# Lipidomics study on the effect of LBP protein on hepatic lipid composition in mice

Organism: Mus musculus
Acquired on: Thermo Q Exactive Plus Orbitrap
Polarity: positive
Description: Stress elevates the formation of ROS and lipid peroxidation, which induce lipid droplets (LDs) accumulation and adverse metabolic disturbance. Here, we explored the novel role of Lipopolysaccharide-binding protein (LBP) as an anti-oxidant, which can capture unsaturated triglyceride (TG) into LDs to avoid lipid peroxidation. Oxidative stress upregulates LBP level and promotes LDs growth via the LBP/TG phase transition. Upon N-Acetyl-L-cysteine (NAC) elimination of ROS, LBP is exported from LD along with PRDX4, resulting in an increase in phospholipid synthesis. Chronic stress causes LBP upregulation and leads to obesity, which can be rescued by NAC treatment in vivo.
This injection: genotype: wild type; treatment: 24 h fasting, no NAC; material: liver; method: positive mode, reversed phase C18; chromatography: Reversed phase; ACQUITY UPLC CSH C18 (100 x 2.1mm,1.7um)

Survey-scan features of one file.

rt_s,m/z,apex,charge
898,960.8043,1.3e6,1
898,569.4551,8.7e5,-
898,222.6773,8.3e5,-
898,1495.9555,6.7e5,-
899,1423.9612,8.7e6,1
899,1000.8312,6.1e6,1
899,986.8182,5.0e6,1
899,1445.9399,2.5e6,1
899,229.1807,2.4e6,-
899,229.4315,1.7e6,-
899,229.1878,1.5e6,-
899,958.7792,1.4e6,1
899,571.4704,1.3e6,-
899,229.4386,1.1e6,-
899,939.6702,9.5e5,-
899,920.8204,7.9e5,-
899,831.7250,6.4e5,-
899,924.7050,6.2e5,-
900,573.4865,8.8e6,1
900,884.7299,6.0e6,1
900,936.8031,5.9e6,1
900,826.6911,4.4e6,1
900,925.8029,2.9e6,-
900,911.7907,1.6e6,-
900,935.7929,1.5e6,-
900,957.7621,1.3e6,-
900,547.4707,8.9e5,-
900,577.5176,6.0e5,-
902,870.7423,4.2e6,1
902,878.8145,3.3e6,-
902,776.6751,2.1e6,1
902,216.1735,9.3e5,-
902,867.8226,8.2e5,-
902,210.1792,7.9e5,-
902,849.6943,7.0e5,-
902,217.1794,6.7e5,-
902,216.1792,6.2e5,-
902,338.3408,5.5e5,-
903,934.7437,3.0e6,1
903,862.7466,2.7e6,1
903,908.7902,2.0e6,1
903,883.7231,8.8e5,-
903,210.4244,7.9e5,-
903,210.4298,7.0e5,-
903,282.2785,6.7e5,-
904,1471.9508,6.7e6,1
904,235.6843,5.1e6,2
904,947.7098,3.9e6,-
904,235.6919,3.3e6,-
904,235.9427,2.3e6,-
904,366.7455,1.8e6,2
904,366.9964,1.7e6,-
904,960.7607,1.5e6,-
904,617.5137,1.5e6,-
904,964.6865,1.4e6,-
904,1552.1032,8.4e5,-
904,367.2597,6.5e5,-
905,738.6596,7.1e6,1
906,936.7569,6.5e6,1
906,1076.8624,4.9e6,1
906,980.7686,4.2e6,1
906,248.1884,2.9e6,-
906,928.7383,2.3e6,1
906,248.4393,1.9e6,-
906,337.2726,1.7e6,-
906,248.1962,1.5e6,-
906,367.0098,7.6e5,-
906,822.7515,6.8e5,-
908,962.8198,1.1e7,1
908,878.7229,7.1e6,1
908,223.1806,6.4e6,2
908,223.1876,4.4e6,2
908,223.4314,4.2e6,-
908,923.7835,3.7e6,-
908,597.4877,3.1e6,-
908,1062.8480,2.8e6,1
908,966.8070,2.8e6,1
908,223.4384,2.7e6,-
908,964.7890,2.3e6,-
908,934.7883,2.2e6,-
908,595.4714,2.1e6,-
908,875.7116,2.0e6,-
908,997.7229,2.0e6,-
908,366.7592,8.3e5,-
909,793.7071,8.6e6,1
909,1012.8335,6.4e6,1
909,908.7279,3.9e6,1
909,848.7670,3.8e6,-
909,849.7718,3.5e6,-
909,834.7548,3.1e6,1
909,965.7951,2.5e6,-
909,999.8184,2.0e6,-
909,783.5721,1.5e6,-
909,576.5050,1.1e6,-
909,893.2233,1.1e6,-
909,787.6017,9.2e5,-
909,811.6031,9.1e5,-
909,236.1930,9.0e5,-
910,1018.7846,1.2e7,1
910,1026.8482,8.5e6,1
